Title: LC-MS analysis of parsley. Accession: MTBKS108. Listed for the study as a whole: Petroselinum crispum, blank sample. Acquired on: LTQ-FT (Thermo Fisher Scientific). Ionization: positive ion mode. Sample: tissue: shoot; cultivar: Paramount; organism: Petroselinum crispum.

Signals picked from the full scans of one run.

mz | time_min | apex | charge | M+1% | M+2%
552.8862 | 38.98 | 4.5e4 | - | - | -
631.2599 | 39.02 | 1.1e5 | 1 | 39 | -
389.2170 | 39.08 | 5.3e4 | - | - | -
516.2653 | 39.15 | 5.7e4 | - | - | -
552.8739 | 39.15 | 4.3e4 | - | - | -
549.1239 | 39.22 | 3.8e4 | 1 | 37 | -
500.1761 | 39.25 | 1.1e5 | 1 | 21 | -
614.3116 | 39.25 | 4.1e4 | - | - | -
679.2235 | 39.36 | 9.1e4 | 1 | 31 | -
511.2388 | 39.49 | 6.0e4 | 1 | 23 | -
406.2435 | 39.49 | 5.1e4 | 1 | 27 | -
614.3142 | 39.59 | 5.5e4 | - | - | -
691.1004 | 39.59 | 4.7e4 | - | - | -
465.2330 | 39.63 | 1.2e5 | 1 | 21 | -
631.2596 | 39.63 | 9.4e4 | 1 | 35 | -
491.1913 | 39.66 | 8.6e4 | 1 | 28 | -
614.3332 | 39.66 | 5.4e4 | - | - | -
400.2178 | 39.69 | 8.9e4 | 1 | 15 | -
500.1698 | 39.69 | 7.6e4 | - | - | -
443.2978 | 39.72 | 5.1e4 | - | - | -
552.9148 | 39.79 | 4.3e4 | - | - | -
691.1377 | 39.79 | 4.2e4 | - | - | -
404.1187 | 39.79 | 3.8e4 | - | - | -
413.1079 | 39.86 | 8.3e4 | 1 | 21 | -
562.1768 | 39.86 | 6.1e4 | 1 | 26 | -
614.3252 | 39.86 | 5.5e4 | - | - | -
621.1813 | 39.89 | 4.3e4 | 1 | 33 | -
384.2227 | 39.89 | 3.8e4 | - | - | -
522.2181 | 40.03 | 9.1e4 | 1 | 19 | -
556.2391 | 40.03 | 5.1e4 | 1 | 47 | -
309.1908 | 40.03 | 4.2e4 | - | - | -
614.3414 | 40.03 | 3.9e4 | - | - | -
521.2018 | 40.06 | 5.4e4 | 1 | 32 | -
425.1442 | 40.06 | 3.7e4 | - | - | -
482.2597 | 40.09 | 1.1e5 | 1 | 26 | -
614.3135 | 40.13 | 5.5e4 | - | - | -
441.2331 | 40.13 | 5.4e4 | 1 | 16 | -
380.1914 | 40.19 | 6.7e4 | 1 | 20 | -
345.1543 | 40.19 | 5.9e4 | - | - | -
614.3233 | 40.19 | 5.5e4 | - | - | -
552.8942 | 40.19 | 5.0e4 | - | - | -
725.3229 | 40.19 | 4.8e4 | 1 | 35 | -
861.4342 | 40.19 | 3.8e4 | 1 | 52 | -
783.1311 | 40.23 | 7.0e4 | 1 | 36 | 9
691.1087 | 40.23 | 4.6e4 | - | - | -
432.1864 | 40.29 | 6.6e4 | 1 | 19 | -
614.3032 | 40.29 | 5.8e4 | - | - | -
305.1230 | 40.40 | 1.1e5 | - | - | -
706.2344 | 40.40 | 4.1e4 | 1 | 50 | -
450.1970 | 40.43 | 1.2e5 | 1 | 19 | -
646.2921 | 40.43 | 5.7e4 | 1 | 27 | -
614.2916 | 40.46 | 5.8e4 | - | - | -
772.3239 | 40.46 | 5.7e4 | 1 | 35 | -
552.8653 | 40.46 | 4.7e4 | - | - | -
553.1767 | 40.46 | 4.4e4 | 1 | 26 | -
691.0997 | 40.49 | 5.1e4 | - | - | -
361.0896 | 40.49 | 4.5e4 | 1 | 17 | -
395.0972 | 40.49 | 4.4e4 | - | - | -
465.2331 | 40.52 | 6.5e4 | 1 | 28 | -
614.3194 | 40.52 | 6.0e4 | - | - | -
497.1138 | 40.52 | 5.7e4 | 1 | 19 | -
511.2387 | 40.52 | 4.9e4 | - | - | -
569.3203 | 40.52 | 4.8e4 | 2 | 62 | -
683.2161 | 40.52 | 4.5e4 | 1 | 25 | -
552.8743 | 40.55 | 4.9e4 | - | - | -
967.3886 | 40.55 | 4.3e4 | 1 | 45 | -
854.2360 | 40.55 | 4.1e4 | 1 | 35 | -
571.1870 | 40.58 | 1.4e5 | 1 | 25 | 7
340.1027 | 40.58 | 6.0e4 | 1 | 23 | 17
691.1115 | 40.58 | 5.7e4 | - | - | -
456.2441 | 40.65 | 1.2e5 | 1 | 25 | -
389.2170 | 40.65 | 6.9e4 | - | - | -
614.2918 | 40.65 | 5.9e4 | - | - | -
669.2967 | 40.65 | 5.2e4 | 1 | 36 | -
414.1112 | 40.65 | 4.9e4 | - | - | -
552.8652 | 40.65 | 4.7e4 | - | - | -
691.0755 | 40.65 | 4.7e4 | - | - | -
756.3288 | 40.75 | 4.6e4 | - | - | -
783.1618 | 40.78 | 5.2e4 | - | - | -
393.1755 | 40.82 | 5.5e4 | 1 | 18 | -
614.3308 | 40.82 | 5.0e4 | - | - | -
517.2281 | 40.85 | 1.1e5 | 1 | 24 | -
552.8819 | 40.91 | 5.1e4 | - | - | -
609.2757 | 40.91 | 4.8e4 | 1 | 44 | -
323.2064 | 40.95 | 8.5e4 | 1 | 17 | -
495.1840 | 40.95 | 8.5e4 | - | - | -
472.2753 | 40.95 | 7.2e4 | 1 | 25 | -
614.3102 | 40.95 | 5.5e4 | - | - | -
502.2858 | 40.98 | 1.4e5 | 1 | 24 | -
465.2330 | 40.98 | 7.3e4 | 1 | 23 | -
479.2098 | 40.98 | 4.0e4 | 1 | 16 | -
614.2918 | 40.98 | 4.0e4 | - | - | -
477.1869 | 41.01 | 3.9e4 | 1 | 30 | -
385.1857 | 41.04 | 8.4e4 | 1 | 20 | -
614.3012 | 41.04 | 4.3e4 | - | - | -
458.2232 | 41.08 | 1.3e5 | 1 | 16 | -
441.1966 | 41.08 | 1.0e5 | 1 | 24 | -
530.1871 | 41.08 | 8.1e4 | 1 | 24 | -
513.1604 | 41.08 | 7.2e4 | 1 | 25 | -
881.3866 | 41.08 | 5.7e4 | 1 | 38 | -
